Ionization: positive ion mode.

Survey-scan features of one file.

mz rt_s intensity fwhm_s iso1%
478.294 708 8.1e0 3 -
147.963 708 7.1e0 5 -
434.236 710 4.1e0 4 -
137.968 710 1.1e1 3 -
522.276 711 2.3e1 4 -
159.975 711 9.1e0 4 -
471.232 711 6.1e0 6 -
155.977 711 6.1e0 4 -
101.011 711 5.1e0 4 -
101.512 711 7.1e0 7 -
110.978 711 3.0e0 4 -
279.236 712 3.8e1 7 -
145.953 712 1.4e1 7 -
469.241 712 3.0e0 4 -
533.355 712 8.2e0 4 -
640.162 712 2.0e0 6 -
184.986 713 3.9e1 7 -
154.988 713 2.2e1 5 -
241.881 713 2.1e1 4 -
158.004 713 1.5e1 10 -
171.995 713 6.1e0 4 -
303.232 713 4.1e0 4 -
111.119 713 3.0e0 6 -
391.287 714 6.1e0 3 -
100.015 714 1.2e1 6 -
100.958 714 4.1e0 4 -
484.376 715 3.7e1 5 27
528.416 715 1.8e1 6 -
110.018 715 4.1e1 37 -
156.989 715 1.9e1 4 -
522.294 716 1.8e1 4 -
101.071 716 1.1e1 5 -
282.928 716 6.5e0 4 -
424.359 716 2.7e1 8 -
423.328 716 1.9e1 5 -
262.892 716 4.1e0 4 -
209.006 716 3.0e0 4 -
379.312 717 3.7e1 4 -
410.346 717 2.9e1 3 -
138.990 717 6.1e0 4 -
109.969 717 3.0e0 4 -
278.895 718 5.1e0 4 -
167.981 718 4.6e0 6 -
114.076 718 5.1e0 3 -
396.337 719 3.2e1 5 -
130.967 719 2.3e1 6 -
100.011 719 1.7e1 21 -
141.958 719 3.7e1 6 -
143.959 719 3.1e1 13 -
184.985 720 3.1e1 4 -
114.017 720 8.1e0 3 -
366.332 720 3.8e1 4 -
113.018 720 2.0e1 6 -
415.307 720 1.7e1 5 -
101.068 720 1.4e1 2 -
181.008 720 3.0e0 3 -
241.887 721 2.2e1 5 -
306.899 721 4.1e0 7 -
130.024 721 3.4e0 5 -
295.224 721 3.0e0 4 -
101.007 721 6.0e0 6 -
111.903 721 3.0e0 3 -
410.351 722 3.2e1 5 -
165.988 722 1.8e1 5 -
126.962 723 7.1e0 7 -
245.878 723 7.1e0 5 -
113.516 723 4.1e0 5 -
446.313 723 3.0e0 5 -
103.959 723 3.0e0 6 -
512.693 723 2.0e0 4 -
111.736 723 2.0e0 4 -
433.236 723 1.5e1 6 -
262.142 723 5.1e0 4 -
184.984 724 3.4e1 4 -
424.352 724 2.1e1 5 -
130.006 724 6.8e0 8 -
149.954 724 3.0e0 4 -
140.999 725 2.3e1 11 -
241.882 725 2.2e1 4 -
313.228 725 1.4e1 4 -
159.969 725 1.2e1 7 -
468.393 725 1.0e1 5 -
244.887 725 5.1e0 5 -
537.337 725 3.0e0 4 -
143.964 725 3.1e1 3 -
171.991 726 8.1e0 8 -
113.519 726 3.0e0 2 -
446.327 726 8.1e0 5 -
485.378 726 6.5e0 5 -
438.350 726 5.1e0 6 -
138.980 727 7.3e0 4 -
115.967 727 3.2e1 7 -
480.321 727 7.1e0 7 -
282.921 728 5.1e0 5 -
283.235 728 5.1e0 6 -
109.526 728 4.1e0 7 -
200.990 728 4.1e0 4 -
272.892 728 3.0e0 4 -
143.962 728 3.7e1 4 -
158.008 728 1.6e1 3 -
111.980 728 8.3e0 3 -
143.046 728 4.1e0 2 -
161.989 728 3.0e0 5 -
313.239 729 1.5e1 6 -
102.126 729 6.1e0 6 -
109.967 729 4.1e0 4 -
155.004 729 1.1e1 3 -
322.296 729 1.0e1 5 -
489.163 729 6.1e0 6 -
236.944 729 3.0e0 4 -
327.273 730 7.1e0 4 -
139.026 730 4.7e0 3 -
182.973 730 3.4e1 7 -
489.343 730 1.1e1 4 -
352.303 730 6.1e0 3 -
165.997 731 1.3e1 3 -
303.890 731 6.1e0 5 -
518.332 731 4.1e0 4 -
236.947 731 3.0e0 4 -
401.292 731 3.3e1 9 -
366.321 731 2.2e1 3 -
130.968 731 2.0e1 5 -
579.296 731 1.8e1 7 -
327.250 732 1.1e1 4 -
468.392 732 1.0e1 4 -
151.978 732 4.1e0 7 -
128.956 732 2.0e1 5 -
336.301 732 1.4e1 4 -
145.959 732 1.1e1 6 -
423.342 732 9.1e0 4 -
110.518 732 7.1e0 11 -
440.363 733 2.5e1 5 -
410.346 733 1.7e1 4 -
108.961 733 3.0e0 5 -
130.011 733 6.1e0 3 -
269.218 733 4.1e0 4 -
162.989 733 2.0e0 5 -
380.336 734 2.5e1 2 -
259.879 734 5.1e0 4 -
270.896 734 2.0e0 4 -
102.031 734 6.9e0 6 -
143.964 735 3.4e1 4 -
128.952 735 2.1e1 6 -
223.993 735 1.8e1 8 -
102.507 735 5.3e0 4 -
140.992 735 2.9e1 7 -
393.325 735 9.1e0 5 -
114.016 735 6.1e0 5 -
420.773 735 3.0e0 4 -
159.960 736 5.6e0 4 -
111.828 736 4.1e0 3 -
130.959 737 9.3e0 4 -
101.510 737 8.1e0 8 -
113.018 737 2.2e1 7 -
140.951 737 1.2e1 4 -
110.519 737 8.1e0 8 -
327.229 737 4.1e0 3 -
101.012 738 1.7e1 4 -
102.137 738 3.0e0 4 -
497.326 738 2.3e1 4 -
241.888 738 2.0e1 3 -
111.981 738 1.5e1 10 -
138.978 738 1.0e1 4 -
195.992 738 1.0e1 5 -
125.968 739 1.3e1 5 -
110.972 739 5.7e0 5 -
112.518 739 3.1e1 38 -
154.995 739 9.7e0 4 -
140.997 740 2.2e1 5 -
186.005 740 4.1e0 4 -
100.011 741 1.7e1 2 -
158.000 741 1.3e1 3 -
449.301 741 4.9e0 3 -
167.993 741 3.0e0 4 -
128.955 741 1.7e1 3 -
111.518 742 2.8e1 5 -
556.435 742 9.1e0 6 -
153.987 742 5.1e0 3 -
156.988 743 1.2e1 10 -
117.960 743 1.1e1 4 -
101.507 743 8.1e0 4 -
267.886 743 4.1e0 6 -
145.954 743 1.4e1 4 -
108.964 743 7.1e0 5 -
182.191 743 3.0e0 3 -
539.420 744 3.0e0 5 -
127.965 744 4.1e0 5 -
335.266 745 1.0e1 5 -
639.184 745 5.1e0 5 -
156.999 745 1.0e1 3 -
155.984 745 4.1e0 5 -
273.889 745 3.0e0 5 -
112.521 746 2.2e1 4 -
415.208 746 8.7e0 4 -
109.518 746 4.4e0 4 -
112.601 746 3.0e0 4 -
112.967 747 1.1e1 5 -
143.959 747 4.1e1 8 -
113.016 747 2.8e1 8 -
243.889 747 1.7e1 6 -
113.516 747 3.0e0 5 -
507.268 747 3.0e0 5 -
481.323 747 2.0e0 3 -
142.992 748 1.4e1 4 -
167.985 748 9.1e0 4 -
110.519 748 6.3e0 6 -
241.888 748 2.4e1 4 -
244.880 748 6.1e0 5 -
155.965 748 5.1e0 3 -
102.513 749 4.5e0 7 -
101.508 749 1.0e1 5 -
100.956 749 8.1e0 3 -
100.474 749 2.0e0 7 -
112.518 750 2.4e1 3 -
161.979 750 6.1e0 4 -
112.087 750 4.1e0 5 -
205.088 750 7.1e0 3 -
145.950 751 1.8e1 4 -
101.072 751 1.4e1 7 -
102.127 751 7.1e0 3 -
555.795 751 2.0e0 6 -
112.516 752 3.1e1 10 -
117.958 752 1.4e1 3 -
124.956 752 5.5e0 3 -
130.012 752 5.1e0 9 -
109.023 752 4.1e0 8 -
187.968 752 3.6e0 5 -
108.021 752 3.0e0 4 -
226.170 752 2.0e0 6 -
144.991 752 8.2e0 8 -
285.913 752 6.1e0 4 -
114.968 752 4.1e0 4 -
204.967 752 3.0e0 3 -
186.969 753 2.8e1 2 -
381.082 753 4.1e0 5 -
482.401 753 9.1e0 9 -
102.507 753 6.1e0 3 -
276.047 753 5.1e0 4 -
146.982 753 4.1e0 5 -
193.004 753 3.0e0 5 -
182.965 754 3.4e1 4 -
301.144 754 1.3e1 13 -
140.999 754 2.6e1 7 -
111.977 754 1.1e1 7 -
153.974 755 1.1e1 6 -
154.962 755 1.3e1 6 -
389.795 755 4.1e0 6 -
140.948 756 1.0e1 4 -
241.888 756 2.4e1 5 -
124.961 756 1.0e1 3 -
108.964 756 6.1e0 7 -
149.027 757 2.9e1 9 -
158.004 757 1.4e1 10 -
126.970 757 5.1e0 5 -
522.362 758 3.9e1 5 -
561.378 758 3.0e0 6 -
483.020 758 2.0e0 3 -
114.021 759 9.1e0 4 -
495.118 759 2.0e0 4 -
182.971 760 3.6e1 5 -
337.278 760 3.6e1 3 -
125.968 760 1.4e1 5 -
424.366 760 1.1e1 4 -
101.506 760 8.1e0 6 -
114.015 760 6.1e0 4 -
111.900 760 4.1e0 6 -
102.006 760 3.0e0 3 -
163.988 761 7.1e0 4 -
224.991 761 5.9e0 5 -
313.911 761 1.3e1 6 -
130.006 761 5.1e0 4 -
110.515 761 3.1e0 6 -
149.023 762 2.4e1 6 -
160.979 762 5.1e0 3 -
929.247 762 2.0e0 3 -
112.412 762 2.0e0 5 -
169.983 762 5.1e0 6 -
658.554 762 2.0e0 8 -
115.966 763 3.5e1 18 -
149.947 763 7.7e0 4 -
272.878 763 6.1e0 3 -
109.963 763 3.0e0 4 -
149.027 763 2.0e1 7 -
182.197 763 6.3e0 5 -
156.969 763 5.9e0 5 -
243.889 764 2.1e1 7 -
165.987 764 1.4e1 5 -
140.959 764 1.4e1 6 -
112.299 764 4.1e0 4 -
167.988 764 3.0e0 5 -
141.994 764 1.6e1 3 -
100.959 764 5.1e0 7 -
130.013 764 4.1e0 7 -
273.883 764 2.0e0 4 -
165.982 765 2.2e1 3 -
100.434 765 2.0e0 3 -
291.930 765 3.0e0 4 -
429.318 766 2.6e1 3 -
491.258 766 8.1e0 4 -
130.963 766 1.2e1 8 -
156.992 766 1.1e1 3 -
111.959 766 3.2e0 6 -
144.984 767 1.2e1 10 -
101.508 767 8.1e0 4 -
166.980 767 3.0e0 4 -
143.959 767 4.0e1 7 -
112.516 767 3.0e1 19 17
142.954 767 3.0e0 7 -
178.993 768 7.1e0 4 -
130.967 768 1.1e1 6 -
235.176 768 2.0e0 5 -
186.967 769 3.7e1 6 -
154.968 769 1.5e1 3 -
100.012 769 1.9e1 19 -
108.523 769 3.0e0 3 -
313.901 770 8.1e0 5 -
111.915 770 4.1e0 5 -
241.889 770 2.6e1 5 -
286.902 770 8.7e0 5 -
160.985 770 5.0e0 4 -
556.461 770 4.1e0 3 -
250.874 770 2.0e0 4 -
241.886 771 3.0e1 10 -
146.984 771 9.1e0 6 -
102.133 771 4.1e0 3 -
148.966 771 3.0e0 9 -
112.967 772 6.1e0 6 -
158.962 772 4.0e1 8 -
155.974 772 7.1e0 5 -
512.425 772 7.1e0 5 -
114.066 773 5.1e0 4 -
109.019 773 5.1e0 6 -
140.997 773 3.5e1 14 -
140.956 773 1.4e1 5 -
149.026 773 9.5e0 3 -
187.977 774 9.1e0 6 -
103.965 774 4.4e0 4 -
282.223 774 4.1e0 3 -
165.989 775 1.7e1 6 -
114.073 775 7.1e0 4 -
425.381 775 3.0e0 5 -
112.885 775 3.0e0 3 -
101.070 776 1.9e1 21 -
128.952 776 1.5e1 5 -
130.963 776 1.2e1 6 -
385.294 776 1.6e1 9 -
243.888 777 2.1e1 9 -
223.986 777 1.8e1 4 -
142.988 777 1.4e1 4 -
172.017 777 2.0e0 4 -
113.518 777 6.1e0 6 -
771.464 777 3.0e0 4 -
149.021 778 1.2e1 3 -
101.009 778 1.1e1 13 -
634.440 778 6.1e0 4 -
407.341 778 6.1e0 6 -
112.983 778 5.2e0 6 -
156.981 779 1.8e1 4 -
130.972 779 1.1e1 5 -
267.896 779 3.0e0 4 -
102.035 780 5.1e0 5 -
174.955 780 5.0e0 3 -
111.732 780 2.0e0 4 -
429.312 780 1.2e1 3 -
114.017 780 1.1e1 7 -
151.972 780 6.1e0 3 -
111.079 780 4.1e0 3 -
100.204 780 2.0e0 5 -
158.002 781 1.3e1 4 -
103.951 781 5.1e0 6 -
102.507 781 4.1e0 7 -
619.453 781 5.1e0 3 -
112.324 781 2.0e0 5 -
223.991 782 1.7e1 4 -
319.282 782 4.1e0 6 -
165.985 783 1.9e1 4 -
112.955 783 5.3e0 5 -
291.892 783 4.1e0 6 -
144.976 783 1.4e1 4 -
101.506 783 1.1e1 9 -
267.903 783 3.6e0 4 -
229.145 783 2.0e0 4 -
178.990 784 9.2e0 9 -
101.968 784 6.1e0 4 -
111.342 784 2.0e0 5 -
337.271 785 3.8e1 10 -
158.961 785 3.4e1 5 -
201.971 785 7.1e0 4 -
127.976 785 3.0e0 3 -
350.335 785 3.0e0 4 -
165.992 785 1.8e1 5 -
111.894 785 3.0e0 6 -
101.071 786 1.2e1 12 -
114.971 786 5.1e0 5 -
169.979 787 6.1e0 5 -
179.989 787 4.1e0 5 -
155.973 787 7.1e0 4 -
158.964 788 3.8e1 4 -
435.264 788 9.2e0 3 -
114.011 788 7.1e0 4 -
